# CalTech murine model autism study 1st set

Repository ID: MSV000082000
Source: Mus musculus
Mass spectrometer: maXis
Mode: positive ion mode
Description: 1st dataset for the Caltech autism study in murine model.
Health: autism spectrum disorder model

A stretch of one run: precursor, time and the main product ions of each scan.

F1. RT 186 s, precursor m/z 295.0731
mz,intensity
152.0561,100
112.0502,88
97.0270,26
153.0524,9
135.0295,8
113.0523,6
161.0705,4
181.0448,3
286.1478,3
234.9864,3
213.0117,3
113.0749,2
267.8321,2
250.9940,2

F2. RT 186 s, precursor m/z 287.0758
mz,intensity
112.0488,100
136.0609,83
113.0504,13
97.0268,11
287.0753,9
137.0643,8
119.0334,4
237.1436,2

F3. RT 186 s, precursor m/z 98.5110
mz,intensity
87.0045,100
77.9990,41
80.0477,33
82.9908,27
90.9473,20
96.0104,19
81.9212,18
89.9379,17
83.0708,16
82.9684,14

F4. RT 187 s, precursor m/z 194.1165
mz,intensity
194.1183,100
135.0448,27
153.9781,12
132.9574,7
132.0521,6
110.9725,5
170.9723,5
191.0341,5
84.0835,5
104.0539,5
163.1235,5
175.9726,5
130.9465,4
130.9671,4

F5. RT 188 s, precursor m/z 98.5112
mz,intensity
87.0008,100
86.0028,80
77.0017,67
96.0077,52

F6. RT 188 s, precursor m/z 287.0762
mz,intensity
136.0608,100
112.0501,92
97.0267,14
113.0517,8
137.0634,6
287.0784,5
86.0949,4
119.0338,3

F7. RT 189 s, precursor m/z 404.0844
mz,intensity
136.0607,100
348.0699,37
404.0868,33
380.1308,33
159.0567,13
278.0610,11
341.0929,7
137.0607,7
115.0282,6
261.1349,6
120.0103,5
147.0195,5
119.0348,4
157.0395,4

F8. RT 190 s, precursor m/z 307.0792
mz,intensity
152.0560,100
136.0607,72
97.0266,12
153.0581,12
135.0297,7
268.1033,6
112.0492,4
137.0632,4
98.0317,2

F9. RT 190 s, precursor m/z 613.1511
mz,intensity
462.1027,100
136.0603,90
613.1526,66
348.0659,34
152.0588,20
97.0245,19
463.1106,12
327.0426,10
464.1006,10
232.0863,9
330.0592,8
444.0900,6
445.0840,6
263.9700,6

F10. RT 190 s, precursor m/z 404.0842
mz,intensity
136.0609,100
380.1292,35
274.0542,30
404.0832,27
223.0724,26
348.0745,26
401.6992,22
369.0487,19
341.0745,16
151.9837,15
129.1022,15
107.9923,13
381.1328,13
372.1809,12

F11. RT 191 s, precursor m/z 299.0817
mz,intensity
136.0604,100
299.0823,32
97.0272,8
137.0623,7
268.1021,2

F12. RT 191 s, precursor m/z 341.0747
mz,intensity
112.0498,100
136.0605,88
152.0554,20
330.0578,13
120.0801,13
339.2003,11
110.0721,10
137.0667,9
157.0927,9
113.0528,8
268.9803,8
135.0310,8
187.1062,8
164.0548,7

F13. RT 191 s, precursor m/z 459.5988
mz,intensity
136.0611,100
180.0871,98
152.0564,76
112.0495,56
313.1379,18
181.0913,13
135.0284,12
444.0903,11
164.0606,9
348.0679,9
315.1371,8
457.7433,7
146.0593,7
136.0400,6

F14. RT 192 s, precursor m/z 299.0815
mz,intensity
136.0605,100
299.0816,22
137.0629,6
97.0276,5
112.0509,2
119.0321,2

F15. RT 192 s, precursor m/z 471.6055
mz,intensity
136.0605,100
152.0552,71
330.0547,17
137.0618,11
396.0765,9
348.0694,8
97.0294,6
290.1439,6
382.1826,6
456.5433,6
268.1054,6
465.9905,5
147.0812,5
204.0433,5

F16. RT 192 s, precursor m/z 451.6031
mz,intensity
136.0610,100
112.0491,47
348.0714,16
137.0627,15
97.0297,10
330.0657,9
430.5088,6
204.0891,5
225.1288,5
449.2540,5
113.0552,5
136.0388,5
427.1540,4
445.0967,4

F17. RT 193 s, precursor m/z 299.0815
mz,intensity
136.0606,100
299.0804,33
297.1403,27
137.0650,8
97.0271,8
112.0474,5
127.0870,5
210.1168,5
209.1319,3
119.0325,3
101.0704,3
152.0548,3
138.0761,3
150.0477,3

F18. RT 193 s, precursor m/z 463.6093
mz,intensity
136.0609,100
152.0550,28
314.1412,12
97.0305,9
159.0813,7
84.0770,7
268.1095,7
137.0605,6
396.0793,6
461.7575,6
461.2154,6
129.1018,5
131.0778,5
330.0603,5

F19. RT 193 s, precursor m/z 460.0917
mz,intensity
180.0861,100
136.0614,97
152.0572,63
313.1368,45
460.0860,26
129.1014,17
457.7469,17
164.0558,16
97.0288,16
330.0603,14
412.1339,11
112.0524,9
443.2154,9
327.0850,8

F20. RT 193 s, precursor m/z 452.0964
mz,intensity
136.0605,100
452.0956,25
97.0285,22
112.0517,13
449.2689,13
449.9086,8
330.0621,7
443.9330,5
450.2510,5
449.7478,5
127.0395,5
244.0911,4
321.0436,4
242.1107,4

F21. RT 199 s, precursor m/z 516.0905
mz,intensity
136.0600,100
516.0934,88
381.0701,10
514.2614,9
429.0130,8
270.0241,8
463.2347,7
349.0574,7
513.2413,7
284.1492,7
513.4715,7
152.0578,6
281.0086,6
204.0885,6

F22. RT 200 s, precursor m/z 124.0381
mz,intensity
124.0383,100
113.9606,12
121.0258,3
98.0169,2
80.0480,2
99.9467,2
115.9461,2

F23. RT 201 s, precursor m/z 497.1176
mz,intensity
136.0602,100
497.1205,64
428.0355,45
348.0642,41
293.0945,26
437.1519,21
421.1849,16
177.0312,15
213.0902,15
215.1352,13
464.1186,13
495.5488,12
130.0507,10
247.0478,10

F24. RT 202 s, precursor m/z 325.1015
mz,intensity
150.0542,100
325.1041,82
189.0666,15
161.0700,14
134.0562,14
151.0891,12
323.1952,11
151.0563,9
130.0474,8
166.0831,8
160.0821,7
283.0162,7
217.0628,7
122.0609,7

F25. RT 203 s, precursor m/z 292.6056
mz,intensity
130.0504,100
228.0785,65
131.0673,56
120.0787,52
166.0850,48
136.0778,47
147.0573,41
84.0784,36
197.0540,34
109.0541,33
140.0210,33
179.0477,32
256.1595,32
246.0831,31

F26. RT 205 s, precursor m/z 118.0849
mz,intensity
118.0872,100
98.9740,31
87.0084,20
103.0177,18
75.0221,8

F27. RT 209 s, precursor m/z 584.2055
mz,intensity
584.2054,100
454.1422,29
325.0955,23
177.0314,15
147.0552,13
231.0443,11
149.0727,9
436.1264,6
327.1025,6
168.0074,5
132.0445,5
582.2892,5
148.0575,5
566.2252,4

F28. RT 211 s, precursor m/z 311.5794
mz,intensity
283.0669,100
295.0689,80
136.0596,74
140.0660,63
303.0677,62
129.1007,59
279.0697,57
250.0538,56
212.9000,54
247.0617,52
168.0729,48
186.7769,44
125.0300,43
95.0868,41

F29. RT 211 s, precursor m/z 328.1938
mz,intensity
326.0375,100
203.1000,50
233.0383,38
84.0789,29
308.0258,29
279.9925,25
246.0438,18
261.0242,18
232.0278,16
310.0261,14
262.0446,14
215.0022,11
116.0674,11
129.1034,10

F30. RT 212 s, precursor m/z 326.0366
mz,intensity
326.0398,100
308.0315,24
320.9908,23
279.9970,22
246.0467,22
223.0284,17
261.0274,16
175.0975,16
264.0006,15
295.0146,15
235.0253,10
254.1644,10
319.1925,10
120.0742,10

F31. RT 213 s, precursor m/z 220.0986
mz,intensity
220.1004,100
174.0586,26
86.0934,22
148.0442,20
98.9730,20
199.1280,15
87.0979,13
88.0414,13
137.0795,11
110.0721,10
163.0350,10
212.0997,9
177.0053,9
176.0766,9

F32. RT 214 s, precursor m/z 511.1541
mz,intensity
494.1220,100
509.0303,30
493.1443,28
475.1359,26
508.7768,24
397.1032,23
508.5192,21
255.1119,21
508.2599,20
120.0774,18
448.1272,17
169.1309,16
509.5309,15
509.2642,15

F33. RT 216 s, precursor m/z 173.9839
mz,intensity
173.9814,100
131.9271,53
129.9995,48
140.0179,47
132.9608,46
141.0438,43
142.9574,41
132.9290,38
133.9569,38
161.0637,37
111.9877,35
122.0261,35
155.9760,35
156.0988,35

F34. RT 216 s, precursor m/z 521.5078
mz,intensity
498.4952,100
507.4905,57
518.5843,31
204.0936,28
318.1249,27
354.0737,21
518.2386,21
392.8619,19
229.1176,19
508.0063,17
244.1305,16
269.1008,16
282.1821,16
378.2527,16

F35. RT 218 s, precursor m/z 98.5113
mz,intensity
87.0036,100
96.0082,58
78.0003,22
95.0110,12
79.0157,11
90.9431,5

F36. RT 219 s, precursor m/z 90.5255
mz,intensity
87.0031,100
88.0220,77
79.0182,35
77.9940,18

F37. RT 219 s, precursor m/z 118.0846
mz,intensity
118.0838,100
98.9746,14
98.9564,7

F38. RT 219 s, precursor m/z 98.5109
mz,intensity
87.0040,100
96.0322,17

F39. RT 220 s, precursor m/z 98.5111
mz,intensity
87.0033,100
96.0065,36
77.9988,18
89.0039,16
90.0088,13
83.9540,9

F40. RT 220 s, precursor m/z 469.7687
mz,intensity
469.7661,100
129.1012,68
84.0435,42
183.1076,39
228.1351,37
381.2156,29
136.0600,26
461.2679,26
149.0728,25
155.0867,25
130.0713,23
226.1609,22
460.7579,21
163.8992,21

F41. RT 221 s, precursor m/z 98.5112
mz,intensity
87.0027,100
96.0077,37
77.9974,20
88.0247,11

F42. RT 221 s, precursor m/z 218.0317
mz,intensity
98.9741,100
177.0054,38
143.1157,34
158.9911,34
200.1406,25
169.0629,24
185.0688,22
195.0147,22
158.0108,21
131.9646,19
176.0279,19
146.9856,18
134.8830,16
172.0528,16

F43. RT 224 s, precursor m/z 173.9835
mz,intensity
151.9996,100
132.9583,79
173.9824,68
126.0941,52
154.9826,50
164.0631,48
124.0143,44
133.9249,42
150.0114,40
142.9510,37
88.0105,35
132.0050,35
155.0386,35
134.9424,34

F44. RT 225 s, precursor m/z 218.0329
mz,intensity
195.0191,100
98.9742,98
146.1037,64
127.0747,62
87.0594,56
151.9688,56
174.9804,55
200.0862,47
160.0772,45
134.9559,42
158.0616,42
176.0179,42
155.9720,40
179.0684,40

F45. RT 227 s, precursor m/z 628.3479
mz,intensity
628.3505,100
625.3076,34
129.1024,21
240.1296,19
624.6630,17
199.1084,17
624.9789,14
130.0488,14
226.1185,14
601.3132,13
187.1080,13
626.3433,13
626.2878,12
144.0647,12

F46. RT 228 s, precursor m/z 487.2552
mz,intensity
487.2540,100
129.1019,16
485.0186,11
254.1646,10
355.1978,10
485.2442,10
168.0745,10
484.7593,9
132.0774,9
216.0907,9
463.4500,9
189.0870,9
130.0550,8
240.1332,8

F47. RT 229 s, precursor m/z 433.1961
mz,intensity
143.0809,100
324.1609,72
191.0834,62
219.0795,58
136.0718,19
324.6606,17
254.1573,16
252.1033,12
195.1090,11
266.0967,11
394.1671,11
431.2367,11
431.1642,11
321.1096,11

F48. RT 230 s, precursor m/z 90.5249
mz,intensity
87.0037,100
88.0222,52
79.0198,25
88.8976,7

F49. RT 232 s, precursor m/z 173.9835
mz,intensity
150.9648,100
131.0240,51
129.0998,47
131.9291,47
151.9358,46
155.9763,46
100.0206,40
83.0201,38
150.0089,38
111.9725,33
173.9810,33
132.9544,31
118.9085,30
161.0447,30

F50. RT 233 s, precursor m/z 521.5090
mz,intensity
507.5018,100
498.4938,86
230.1115,72
148.0604,44
437.2216,34
268.1378,34
519.7551,31
183.1483,30
102.0528,28
419.7422,27
241.0763,26
505.5092,25
302.1678,24
515.9937,24

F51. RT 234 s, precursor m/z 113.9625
mz,intensity
113.9620,100
90.9471,17

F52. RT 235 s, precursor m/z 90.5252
mz,intensity
87.0034,100
79.0176,44
89.0026,20
88.0224,14
77.9967,13

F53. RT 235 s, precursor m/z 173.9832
mz,intensity
149.9399,100
149.9573,93
158.0814,68
156.0979,66
168.9801,64
161.9876,61
132.9270,59
167.9681,59
113.8858,57
150.9656,57
87.0986,48
142.9476,43
155.9683,39
128.0117,36

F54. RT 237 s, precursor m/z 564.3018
mz,intensity
564.2969,100
562.2986,36
129.0993,34
212.1025,23
86.0942,21
468.7202,21
148.0591,20
211.1456,20
561.7938,19
116.0668,18
102.0541,17
266.1527,17
562.6274,17
561.1855,16

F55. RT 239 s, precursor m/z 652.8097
mz,intensity
652.8076,100
649.3343,46
244.1322,35
347.1153,29
650.3333,27
129.1034,24
327.1726,22
442.2309,20
649.6671,20
209.0954,19
478.1162,19
377.1459,18
601.3094,18
241.1381,16

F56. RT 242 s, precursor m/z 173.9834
mz,intensity
173.9850,100
131.9274,71
99.0816,63
149.9398,47
151.9523,43
132.9566,39
151.0586,38
132.0035,37
156.1099,35
167.9530,34
132.1000,31
150.9630,29
143.9592,26
150.0109,23

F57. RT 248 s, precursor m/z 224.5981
mz,intensity
158.9758,100
150.0726,73
140.0074,44
109.1022,43
201.9969,43
141.9552,42
139.0153,38
200.9872,37
164.0884,36
122.0306,35
182.9777,35
162.9863,30
130.9623,29
157.0528,28

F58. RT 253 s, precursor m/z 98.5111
mz,intensity
96.0101,100
87.0038,75
78.0004,55
78.9985,23
88.0244,18

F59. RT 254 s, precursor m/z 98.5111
mz,intensity
87.0031,100
96.0086,63
86.0067,36
77.9997,23
90.9454,15
88.9994,13

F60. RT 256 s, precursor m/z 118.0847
mz,intensity
118.0842,100
98.9752,14
111.0097,8
91.0466,5
106.0203,3
